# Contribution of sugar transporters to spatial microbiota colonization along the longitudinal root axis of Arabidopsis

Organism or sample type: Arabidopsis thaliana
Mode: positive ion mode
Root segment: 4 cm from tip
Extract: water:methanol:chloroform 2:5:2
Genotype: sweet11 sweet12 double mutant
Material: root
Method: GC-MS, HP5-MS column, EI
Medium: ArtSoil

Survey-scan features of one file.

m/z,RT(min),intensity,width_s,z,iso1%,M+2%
128.0,10.89,1.2e3,6,-,-,-
341.0,10.89,7.8e3,2,-,-,-
416.0,10.89,5.1e3,2,-,-,-
221.0,10.89,4.8e3,3,1,22,18
417.0,10.89,3.0e3,2,1,41,21
343.0,10.89,2.3e3,2,1,17,15
399.0,10.89,4.9e3,2,1,40,30
505.1,10.89,3.3e3,2,1,31,-
342.0,10.89,3.1e3,2,-,-,-
382.9,10.89,1.6e3,2,-,-,-
384.9,10.89,1.3e3,2,-,-,-
159.0,10.89,1.1e3,2,-,-,-
199.0,10.90,1.0e3,4,-,-,-
271.1,10.90,6.0e3,1,1,26,12
98.0,10.91,2.7e3,2,-,-,-
70.0,10.91,1.9e3,3,-,-,-
200.0,10.91,1.2e3,2,-,-,-
71.1,10.91,3.6e3,3,-,-,-
99.1,10.91,1.8e3,3,-,-,-
85.1,10.92,3.0e3,3,-,-,-
60.9,10.92,1.2e3,3,-,-,-
265.1,10.92,5.8e3,2,1,23,-
117.0,10.92,5.6e3,2,-,-,-
143.0,10.92,2.4e3,2,-,-,-
113.0,10.92,1.2e3,3,-,-,-
203.0,10.92,1.2e3,2,-,-,-
117.9,10.92,1.1e3,3,-,-,-
175.0,10.92,7.9e3,2,1,22,24
307.1,10.92,5.6e3,2,1,34,16
217.0,10.92,5.5e3,2,1,24,17
319.0,10.92,2.4e3,2,1,31,24
135.0,10.92,1.7e3,3,-,-,-
172.9,10.92,1.2e3,2,-,-,-
335.1,10.93,7.9e3,2,1,27,12
101.0,10.93,6.1e3,2,-,-,-
171.0,10.93,4.5e3,2,-,-,-
263.1,10.93,4.3e3,2,1,27,-
72.1,10.93,3.1e3,3,-,-,-
306.1,10.93,3.0e3,2,-,-,-
192.0,10.93,2.3e3,2,-,-,-
305.1,10.93,2.0e3,2,-,-,-
116.0,10.93,1.7e3,2,-,-,-
102.0,10.93,1.1e3,3,-,-,-
155.0,10.93,1.2e3,3,-,-,-
163.0,10.93,1.2e3,2,-,-,-
84.0,10.94,1.4e3,4,-,-,-
209.0,10.95,1.3e3,3,1,21,-
243.0,10.97,1.8e3,2,-,-,-
95.0,10.99,1.4e3,4,-,-,-
67.0,10.99,2.4e3,4,-,-,-
99.1,10.99,4.7e3,3,-,-,-
81.0,10.99,1.7e3,3,-,-,-
281.0,10.99,1.7e3,2,-,-,-
98.0,10.99,1.3e3,4,-,-,-
97.1,11.00,6.6e3,3,-,-,-
123.1,11.00,3.4e3,3,-,-,-
109.0,11.00,2.1e3,3,-,-,-
179.0,11.00,1.7e3,2,-,-,-
162.0,11.02,1.5e3,2,-,-,-
101.0,11.02,5.4e3,2,-,-,-
146.0,11.02,3.8e3,2,-,-,-
86.0,11.02,2.5e3,4,-,-,-
200.0,11.02,2.1e3,2,-,-,-
89.0,11.02,2.0e3,2,-,-,-
87.0,11.02,1.9e3,2,-,-,-
103.0,11.03,8.4e3,2,1,12,23
161.1,11.03,7.0e3,2,-,-,-
243.1,11.03,6.3e3,2,1,27,15
88.0,11.03,2.9e3,2,-,-,-
227.1,11.03,1.9e3,4,-,-,-
145.0,11.03,1.8e3,2,-,-,-
83.0,11.03,1.6e3,4,-,-,-
201.0,11.03,1.2e3,2,-,-,-
114.0,11.03,1.1e3,3,-,-,-
115.1,11.03,5.9e3,2,-,-,-
100.0,11.03,5.3e3,2,-,-,-
128.0,11.03,4.2e3,2,-,-,-
102.0,11.03,1.8e3,3,-,-,-
111.0,11.03,2.3e3,2,-,-,-
143.0,11.03,1.9e3,2,-,-,-
141.0,11.03,1.2e3,2,-,-,-
275.1,11.03,1.0e3,2,-,-,-
129.0,11.04,2.2e3,3,-,-,-
172.0,11.04,1.3e3,3,-,-,-
221.0,11.06,3.3e3,2,1,26,19
142.1,11.06,1.6e3,2,-,-,-
355.0,11.06,1.2e3,2,1,39,-
517.1,11.06,1.1e3,2,1,35,-
340.9,11.06,1.8e3,2,-,-,-
60.9,11.10,2.5e3,2,-,-,-
132.0,11.11,6.5e3,2,-,-,-
121.1,11.11,5.1e3,2,1,14,21
70.0,11.11,4.4e3,2,-,-,-
116.1,11.11,3.7e3,2,-,-,-
115.0,11.11,3.0e3,2,-,-,-
171.0,11.11,2.1e3,2,-,-,-
146.0,11.11,2.0e3,3,-,-,-
187.0,11.11,1.3e3,2,-,-,-
72.1,11.11,7.5e3,2,-,-,-
96.1,11.11,7.5e3,2,-,-,-
201.1,11.11,6.2e3,2,1,18,10
214.1,11.11,5.7e3,2,-,-,-
95.1,11.11,5.3e3,2,-,-,-
71.0,11.11,4.7e3,2,-,-,-
87.0,11.11,3.8e3,2,-,-,-
185.0,11.11,3.4e3,2,1,23,-
137.0,11.11,2.6e3,2,-,-,-
89.0,11.11,2.3e3,2,-,-,-
110.0,11.11,2.3e3,3,-,-,-
81.0,11.11,2.1e3,2,-,-,-
101.0,11.11,2.1e3,3,-,-,-
227.0,11.11,1.9e3,2,-,-,-
228.1,11.11,1.8e3,2,-,-,-
199.0,11.11,1.4e3,2,-,-,-
183.0,11.11,1.2e3,2,-,-,-
170.0,11.11,1.1e3,2,-,-,-
88.0,11.11,1.1e3,2,-,-,-
113.1,11.11,6.4e3,2,1,17,-
173.1,11.11,6.2e3,2,-,-,-
172.0,11.11,2.8e3,2,-,-,-
67.0,11.11,2.7e3,2,-,-,-
82.1,11.11,2.4e3,2,-,-,-
93.0,11.11,2.2e3,2,-,-,-
124.0,11.11,1.2e3,2,-,-,-
138.1,11.11,1.2e3,2,-,-,-
198.0,11.12,2.0e3,2,-,-,-
169.0,11.12,1.1e3,2,-,-,-
208.0,11.12,2.2e3,2,-,-,-
68.0,11.12,1.5e3,3,-,-,-
191.1,11.13,8.2e3,2,1,22,16
244.1,11.13,1.5e3,2,-,-,-
142.1,11.15,2.0e3,4,-,-,-
174.1,11.15,4.6e3,2,1,19,15
267.0,11.15,2.2e3,2,-,-,-
268.0,11.15,1.2e3,2,-,-,-
349.1,11.16,3.0e3,2,1,21,-
369.1,11.16,2.2e3,2,1,33,14
217.0,11.17,2.3e3,2,-,-,-
205.0,11.17,1.1e3,3,-,-,-
340.9,11.17,1.1e3,4,-,-,-
221.0,11.18,2.6e3,3,-,-,-
167.0,11.18,1.1e3,2,-,-,-
198.0,11.18,2.1e3,2,-,-,-
114.0,11.20,2.6e3,2,-,-,-
128.1,11.23,6.4e3,2,-,-,-
143.0,11.23,2.3e3,3,-,-,-
250.0,11.23,1.0e3,3,1,26,-
207.9,11.23,1.9e3,2,-,-,-
222.9,11.23,1.2e3,2,1,21,23
348.1,11.23,1.2e3,2,-,-,-
293.1,11.24,1.9e3,2,-,-,-
246.0,11.24,1.1e3,2,-,-,-
208.9,11.24,1.0e3,6,-,-,-
115.0,11.24,2.9e3,3,-,-,-
221.0,11.24,1.8e3,2,-,-,-
244.0,11.24,1.8e3,2,-,-,-
144.0,11.24,1.3e3,3,-,-,-
216.0,11.25,5.8e3,2,-,-,-
70.0,11.25,3.3e3,3,-,-,-
334.1,11.25,3.2e3,2,1,34,16
163.0,11.25,3.2e3,2,1,21,-
142.0,11.25,2.9e3,3,-,-,-
172.0,11.25,2.7e3,2,-,-,-
349.1,11.25,2.1e3,2,1,38,-
160.0,11.25,1.9e3,2,-,-,-
116.0,11.25,1.8e3,5,-,-,-
205.0,11.25,1.5e3,2,-,-,-
306.1,11.25,6.1e3,2,1,33,19
292.1,11.25,3.3e3,2,-,-,-
132.0,11.25,3.0e3,3,-,-,-
245.0,11.25,2.4e3,2,-,-,-
191.0,11.25,1.6e3,3,-,-,-
72.1,11.26,4.6e3,4,-,-,-
112.0,11.26,1.6e3,3,-,-,-
93.1,11.26,1.5e3,5,-,-,-
99.0,11.26,1.4e3,3,-,-,-
214.0,11.26,2.3e3,2,-,-,-
141.0,11.26,1.6e3,3,-,-,-
121.5,11.27,6.1e3,2,-,-,-
154.0,11.27,2.7e3,2,-,-,-
228.1,11.27,2.4e3,2,-,-,-
67.0,11.27,2.1e3,4,-,-,-
273.1,11.27,1.8e3,2,-,-,-
140.0,11.27,4.0e3,2,-,-,-
93.9,11.27,1.6e3,3,-,-,-
61.0,11.27,3.4e3,3,-,-,-
83.0,11.27,1.8e3,4,-,-,-
96.1,11.28,4.6e3,2,-,-,-
146.1,11.28,4.3e3,3,-,-,-
237.1,11.28,3.8e3,2,-,-,-
82.0,11.28,1.9e3,3,-,-,-
171.0,11.28,1.8e3,2,-,-,-
238.0,11.28,1.6e3,2,-,-,-
81.0,11.28,1.3e3,3,-,-,-
124.0,11.28,1.2e3,2,-,-,-
283.1,11.28,2.3e3,2,1,30,17
170.0,11.28,1.1e3,3,-,-,-
186.0,11.28,3.3e3,1,1,15,-
276.1,11.28,2.6e3,1,1,24,-
222.0,11.28,1.5e3,2,-,-,-
297.1,11.29,1.9e3,2,-,-,-
224.0,11.29,1.5e3,1,-,-,-
254.0,11.29,1.2e3,2,-,-,-
198.0,11.29,1.6e3,2,-,-,-
232.1,11.32,2.6e3,2,-,-,-
172.1,11.32,5.2e3,2,-,-,-
173.0,11.32,2.3e3,2,-,-,-
102.0,11.32,1.5e3,2,-,-,-
68.0,11.32,1.5e3,2,-,-,-
219.0,11.32,1.1e3,2,-,-,-
216.1,11.33,7.6e3,2,-,-,-
100.0,11.33,6.9e3,2,-,-,-
143.0,11.33,6.1e3,2,-,-,-
142.0,11.33,5.7e3,2,-,-,-
146.1,11.33,4.0e3,3,-,-,-
144.6,11.33,2.2e3,2,-,-,-
246.1,11.33,7.3e3,2,-,-,-
144.1,11.33,2.7e3,2,-,-,-
247.1,11.33,2.3e3,2,-,-,-
221.0,11.33,1.3e3,2,-,-,-
214.0,11.33,2.2e3,2,-,-,-
71.0,11.34,1.9e3,9,-,-,-
243.0,11.36,1.1e3,2,-,-,-
258.0,11.36,2.0e3,2,1,29,-
299.0,11.36,1.6e3,2,1,30,-
144.1,11.38,3.5e3,2,-,-,-
257.1,11.38,1.7e3,2,-,-,-
145.0,11.38,1.6e3,2,-,-,-
109.1,11.38,6.9e3,2,-,-,-
95.1,11.38,3.4e3,2,-,-,-
116.0,11.38,2.5e3,2,-,-,-
185.0,11.38,1.7e3,3,-,-,-
252.0,11.38,1.3e3,2,-,-,-
216.1,11.39,7.1e3,2,-,-,-
132.0,11.39,6.4e3,2,-,-,-
215.1,11.39,4.3e3,2,-,-,-
129.0,11.39,3.0e3,2,-,-,-
87.0,11.39,3.0e3,3,-,-,-
110.0,11.39,2.6e3,2,-,-,-
121.0,11.39,1.7e3,2,-,-,-
82.0,11.39,1.2e3,3,-,-,-
125.0,11.39,1.1e3,3,-,-,-
85.0,11.39,3.0e3,2,-,-,-
228.1,11.39,1.8e3,2,-,-,-
199.0,11.39,1.7e3,2,-,-,-
227.0,11.39,1.1e3,2,-,-,-
217.1,11.39,4.0e3,2,-,-,-
96.0,11.39,3.3e3,2,-,-,-
201.1,11.39,3.1e3,2,-,-,-
172.0,11.39,1.7e3,2,-,-,-
81.0,11.39,1.6e3,3,-,-,-
171.1,11.40,4.5e3,2,-,-,-
329.0,11.40,1.4e3,2,1,25,-
206.0,11.41,1.1e3,2,-,-,-
221.0,11.46,2.3e3,3,-,-,-
107.0,11.46,3.6e3,53,-,-,-
243.1,11.47,1.5e3,2,1,25,-
120.0,11.48,2.9e3,2,-,-,-
101.0,11.48,1.2e3,5,-,-,-
271.0,11.48,1.2e3,2,-,-,-
211.0,11.51,2.3e3,2,1,24,-
327.0,11.51,2.6e3,2,-,-,-
179.0,11.51,1.0e3,2,-,-,-
447.1,11.53,1.6e3,2,-,-,-
292.1,11.53,3.4e3,2,1,30,17
205.0,11.54,2.2e3,2,1,19,-
217.0,11.54,2.2e3,2,-,-,-
220.0,11.54,1.8e3,2,-,-,-
84.0,11.54,1.5e3,4,-,-,-
201.1,11.54,1.3e3,2,1,21,-
83.0,11.54,3.5e3,2,-,-,-
125.0,11.54,1.0e3,2,-,-,-
66.9,11.54,1.7e3,32,-,-,-
317.1,11.54,1.4e3,2,1,34,-
160.0,11.54,1.2e3,2,-,-,-
144.0,11.55,1.1e3,2,-,-,-
231.0,11.55,2.1e3,2,-,-,-
191.0,11.56,4.4e3,2,1,20,18
140.0,11.56,1.0e3,2,-,-,-
232.0,11.56,1.1e3,4,-,-,-
228.0,11.59,1.3e3,2,-,-,-
220.1,11.60,3.8e3,2,-,-,-
243.2,11.60,3.6e3,2,-,-,-
218.1,11.60,3.6e3,2,-,-,-
281.0,11.62,3.4e3,2,-,-,-
326.9,11.62,1.2e3,2,1,36,-
266.9,11.62,3.1e3,2,1,23,-
295.1,11.63,6.6e3,2,1,33,26
341.0,11.63,5.2e3,2,-,-,-
355.0,11.63,4.4e3,2,1,34,24
342.0,11.63,2.1e3,2,-,-,-
324.9,11.63,2.0e3,2,-,-,-
282.0,11.63,1.2e3,2,-,-,-
342.9,11.63,1.0e3,2,1,33,-
219.1,11.64,3.4e3,2,-,-,-
159.0,11.65,1.9e3,2,-,-,-
199.0,11.65,1.4e3,3,-,-,-
83.0,11.66,3.0e3,2,-,-,-
215.1,11.66,1.8e3,2,-,-,-
244.0,11.68,1.0e3,2,-,-,-
217.1,11.69,7.7e3,2,1,25,12
292.1,11.69,4.1e3,2,1,24,19
205.1,11.69,2.1e3,2,-,-,-
220.0,11.70,2.1e3,2,-,-,-
102.0,11.70,1.4e3,4,-,-,-
204.0,11.71,3.0e3,2,-,-,-
159.9,11.71,1.0e3,2,-,-,-
83.1,11.72,2.1e3,3,-,-,-
383.1,11.73,3.2e3,2,1,32,18
201.0,11.73,2.0e3,2,-,-,-
169.0,11.73,1.6e3,2,-,-,-
153.0,11.73,1.1e3,2,-,-,-
142.0,11.74,1.0e3,7,-,-,-
313.1,11.74,1.1e3,3,-,-,-
129.0,11.75,2.3e3,2,-,-,-
155.0,11.76,1.2e3,2,-,-,-
257.0,11.76,1.3e3,2,1,29,-
100.0,11.76,1.8e3,6,-,-,-
243.0,11.78,1.2e3,4,-,-,-
82.0,11.78,1.2e3,4,-,-,-
185.0,11.78,1.1e3,4,-,-,-
110.0,11.78,4.5e3,3,-,-,-
224.0,11.78,3.2e3,2,1,23,-
259.0,11.78,1.4e3,2,-,-,-
184.0,11.79,5.6e3,5,-,-,-
70.0,11.79,4.5e3,2,-,-,-
221.0,11.79,1.3e3,3,-,-,-
106.0,11.79,2.3e3,30,-,-,-
92.0,11.79,1.2e3,3,-,-,-
146.1,11.80,6.3e3,2,-,-,-
104.0,11.80,3.9e3,2,-,-,-
71.1,11.80,2.1e3,3,-,-,-
205.0,11.80,1.5e3,2,-,-,-
91.1,11.80,7.5e3,2,-,-,-
144.0,11.80,2.0e3,2,-,-,-
65.0,11.80,1.7e3,3,-,-,-
88.9,11.80,1.5e3,3,-,-,-
85.0,11.80,1.4e3,3,-,-,-
84.0,11.80,7.3e3,2,-,-,-
105.0,11.80,6.5e3,2,-,-,-
102.0,11.80,3.5e3,2,-,-,-
118.1,11.80,2.6e3,3,-,-,-
116.0,11.80,2.4e3,3,-,-,-
159.0,11.80,2.3e3,2,-,-,-
114.0,11.80,1.9e3,2,-,-,-
156.0,11.80,1.2e3,2,-,-,-
145.0,11.80,1.1e3,3,-,-,-
132.1,11.81,6.5e3,3,-,-,-
158.0,11.81,1.2e3,2,-,-,-
187.0,11.82,1.4e3,3,-,-,-
227.0,11.82,1.3e3,2,-,-,-
153.0,11.82,2.2e3,2,-,-,-
83.0,11.82,1.8e3,2,-,-,-
85.0,11.88,1.8e3,3,-,-,-
99.0,11.89,1.0e3,2,-,-,-
143.0,11.92,1.6e3,4,-,-,-
116.0,11.92,4.6e3,2,-,-,-
100.0,11.92,2.1e3,3,-,-,-
176.9,11.92,1.4e3,3,-,-,-
221.0,11.92,1.0e3,5,-,-,-
118.0,11.93,2.2e3,3,-,-,-
231.0,11.93,1.6e3,2,-,-,-
141.0,11.93,1.3e3,2,-,-,-
244.0,11.93,1.1e3,2,-,-,-
117.0,11.93,6.0e3,3,-,-,-
205.0,11.93,4.1e3,3,-,-,-
306.1,11.93,5.5e3,2,-,-,-
205.1,11.93,5.3e3,2,1,23,-
308.1,11.93,1.2e3,1,1,24,-
234.0,11.94,3.1e3,2,1,24,-
71.0,11.94,3.2e3,3,-,-,-
307.1,11.94,2.2e3,2,-,-,-
191.0,11.94,2.0e3,3,-,-,-
373.0,11.95,1.0e3,2,-,-,-
218.0,11.95,1.9e3,3,-,-,-
217.1,11.95,3.6e3,2,-,-,-
155.0,11.96,1.5e3,4,-,-,-
108.0,11.96,1.1e3,12,-,-,-
129.0,11.98,2.3e3,5,-,-,-
363.1,11.99,1.1e3,2,-,-,-
227.0,11.99,2.3e3,2,-,-,-
283.0,11.99,2.2e3,4,1,25,16
211.0,12.00,7.0e3,4,1,20,11
243.0,12.00,1.1e3,7,-,-,-
156.0,12.03,3.0e3,2,-,-,-
157.0,12.03,1.5e3,3,-,-,-
254.0,12.04,2.3e3,2,-,-,-
193.0,12.04,1.2e3,2,-,-,-
327.1,12.04,4.8e3,1,1,32,17
179.0,12.04,1.5e3,2,-,-,-
267.0,12.04,1.0e3,2,-,-,-
253.0,12.05,1.3e3,6,-,-,-
244.0,12.07,1.1e3,3,-,-,-
310.1,12.07,1.0e3,2,-,-,-
217.1,12.08,3.2e3,2,-,-,-
159.0,12.12,1.6e3,2,-,-,-
453.1,12.13,1.1e3,2,1,44,-
142.1,12.13,5.0e3,2,-,-,-
70.0,12.13,2.3e3,2,-,-,-
102.0,12.13,1.7e3,5,-,-,-
